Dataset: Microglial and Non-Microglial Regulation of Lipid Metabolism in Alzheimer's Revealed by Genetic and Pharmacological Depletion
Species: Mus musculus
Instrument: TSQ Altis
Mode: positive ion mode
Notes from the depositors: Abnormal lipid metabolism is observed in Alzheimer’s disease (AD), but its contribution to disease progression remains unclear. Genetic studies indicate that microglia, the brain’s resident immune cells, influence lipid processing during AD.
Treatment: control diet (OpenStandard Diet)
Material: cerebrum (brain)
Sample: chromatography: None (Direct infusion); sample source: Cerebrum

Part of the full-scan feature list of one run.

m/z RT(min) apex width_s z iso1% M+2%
658.4 6.40 4.6e5 4 - - -
855.8 6.40 3.7e5 11 1 76 -
939.0 6.40 2.7e5 5 - - -
941.2 6.40 2.6e5 13 - - -
924.5 6.40 2.5e5 13 - - -
912.5 6.40 2.4e5 8 - - -
728.6 6.40 2.4e5 58 - - -
648.1 6.40 2.2e5 11 - - -
919.7 6.40 2.2e5 9 - - -
954.9 6.40 2.1e5 10 - - -
934.1 6.40 2.0e5 10 - - -
745.6 6.41 9.7e5 5 - - -
964.3 6.41 2.1e5 37 - - -
920.6 6.41 2.1e5 16 - - -
979.3 6.41 2.1e5 11 - - -
622.5 6.43 4.5e5 4 - - -
675.4 6.43 4.2e5 10 - - -
892.2 6.43 2.2e5 10 - - -
882.9 6.43 2.2e5 12 - - -
625.1 6.43 2.1e5 16 - - -
891.3 6.43 2.1e5 15 - - -
928.9 6.44 3.5e5 17 - - -
634.6 6.44 2.3e5 27 - - -
996.0 6.44 2.2e5 24 - - -
908.0 6.44 2.1e5 50 - - -
937.5 6.45 3.8e5 18 - - -
843.4 6.45 2.6e5 11 - - -
914.1 6.47 4.9e5 7 - - -
909.4 6.47 4.1e5 6 - - -
935.7 6.47 2.5e5 18 - - -
987.9 6.47 2.4e5 33 - - -
937.9 6.47 2.2e5 8 - - -
955.2 6.47 2.1e5 6 - - -
618.9 6.47 2.0e5 7 - - -
618.5 6.48 3.7e5 14 - - -
708.2 6.48 2.5e5 6 - - -
875.7 6.48 2.2e5 17 - - -
826.0 6.48 2.1e5 8 - - -
661.7 6.49 3.1e5 23 - - -
959.4 6.49 2.2e5 10 - - -
881.8 6.49 2.1e5 13 - - -
641.5 6.51 4.3e5 14 - - -
966.8 6.51 3.3e5 38 - - -
642.3 6.51 3.2e5 15 - - -
899.2 6.51 2.6e5 6 - - -
880.9 6.51 2.1e5 8 - - -
874.7 6.51 2.1e5 9 - - -
985.7 6.52 2.7e5 30 - - -
920.2 6.52 2.2e5 6 - - -
664.5 6.53 4.2e5 9 - - -
860.1 6.53 2.6e5 8 - - -
994.4 6.53 2.4e5 22 - - -
922.9 6.53 2.1e5 11 - - -
906.1 6.53 2.0e5 26 - - -
911.6 6.55 2.8e5 8 - - -
971.3 6.55 2.7e5 14 - - -
961.8 6.55 2.4e5 13 - - -
919.5 6.55 2.3e5 13 - - -
652.6 6.56 6.8e5 3 - - -
945.7 6.56 5.4e5 5 1 70 -
748.6 6.56 4.4e5 35 - - -
619.5 6.56 2.6e5 10 - - -
863.5 6.56 2.3e5 10 - - -
925.4 6.56 2.2e5 35 - - -
644.2 6.56 2.0e5 4 - - -
710.5 6.57 1.2e6 3 - - -
931.8 6.57 4.4e5 9 - - -
930.8 6.57 3.9e5 12 - - -
912.9 6.57 2.8e5 35 - - -
733.3 6.57 2.5e5 15 - - -
960.7 6.57 2.4e5 18 - - -
994.9 6.57 2.3e5 9 - - -
879.5 6.57 2.3e5 43 - - -
621.0 6.57 2.1e5 22 - - -
685.4 6.59 6.9e5 4 - - -
969.8 6.59 3.0e5 40 - - -
869.8 6.59 2.9e5 19 - - -
876.0 6.59 2.5e5 16 - - -
895.5 6.59 2.2e5 42 - - -
981.7 6.59 2.2e5 26 - - -
933.3 6.60 2.5e5 10 - - -
635.3 6.60 2.2e5 6 - - -
824.3 6.61 3.2e5 14 - - -
715.3 6.61 3.0e5 8 - - -
887.6 6.61 2.7e5 11 - - -
937.7 6.61 2.3e5 12 - - -
981.1 6.61 2.1e5 26 - - -
685.1 6.61 2.1e5 11 - - -
643.7 6.63 7.1e5 4 - - -
903.4 6.63 5.3e5 7 - - -
902.7 6.63 3.8e5 32 - - -
703.1 6.63 2.6e5 20 - - -
720.0 6.63 2.5e5 13 - - -
713.4 6.63 2.4e5 18 - - -
909.5 6.63 2.2e5 18 - - -
645.5 6.64 1.1e6 4 - - -
973.0 6.64 5.2e5 6 - - -
863.0 6.64 2.3e5 14 - - -
638.3 6.64 2.2e5 11 - - -
958.6 6.64 2.0e5 8 - - -
986.0 6.64 2.0e5 16 - - -
710.9 6.65 3.3e5 9 - - -
871.7 6.65 3.2e5 30 - - -
886.0 6.65 3.0e5 19 - - -
865.7 6.65 2.6e5 14 - - -
943.1 6.65 2.5e5 4 - - -
892.0 6.65 2.3e5 13 - - -
966.0 6.65 2.1e5 9 - - -
623.8 6.67 5.0e5 10 1 53 -
949.7 6.67 2.5e5 26 - - -
962.0 6.67 2.1e5 7 - - -
923.7 6.67 2.1e5 13 - - -
748.2 6.68 4.7e5 14 - - -
956.9 6.68 3.0e5 11 - - -
677.1 6.68 2.5e5 22 - - -
940.1 6.68 2.3e5 31 - - -
855.0 6.68 2.2e5 6 - - -
924.9 6.68 2.1e5 7 - - -
937.1 6.68 2.1e5 7 - - -
985.0 6.68 2.0e5 21 - - -
665.3 6.69 5.0e5 8 1 58 -
667.3 6.69 3.0e5 16 - - -
700.0 6.69 2.8e5 5 - - -
883.1 6.69 2.7e5 11 - - -
991.9 6.69 2.6e5 50 - - -
726.8 6.69 2.5e5 10 - - -
990.3 6.69 2.0e5 5 - - -
866.2 6.71 2.2e5 14 - - -
854.2 6.72 2.9e5 8 - - -
729.9 6.72 2.7e5 12 - - -
874.9 6.72 2.0e5 9 - - -
940.8 6.75 2.8e5 28 - - -
725.3 6.75 2.4e5 6 - - -
868.1 6.75 2.2e5 6 - - -
862.0 6.75 2.0e5 9 - - -
857.2 6.76 2.4e5 14 - - -
971.3 6.76 2.4e5 7 - - -
870.4 6.76 2.2e5 6 - - -
988.1 6.76 2.2e5 14 - - -
635.1 6.76 2.2e5 4 - - -
714.6 6.77 3.2e5 34 - - -
944.0 6.77 2.7e5 18 - - -
689.2 6.77 2.7e5 14 - - -
893.9 6.77 2.1e5 13 - - -
924.7 6.77 2.1e5 24 - - -
944.6 6.79 2.3e5 6 - - -
932.9 6.80 3.2e5 10 - - -
885.3 6.81 2.7e5 15 - - -
980.7 6.83 3.8e5 7 - - -
896.1 6.83 2.7e5 30 - - -
938.3 6.84 2.0e5 6 - - -
888.2 6.85 2.6e5 10 - - -
988.6 6.87 2.1e5 20 - - -
645.2 6.89 3.8e5 7 - - -
826.7 6.91 8.0e5 3 - - -
927.8 6.91 4.6e5 6 - - -
994.8 6.92 2.2e5 8 - - -
651.5 6.93 6.0e5 21 - - -
643.2 6.93 2.0e5 4 - - -
878.6 6.96 5.0e5 4 - - -
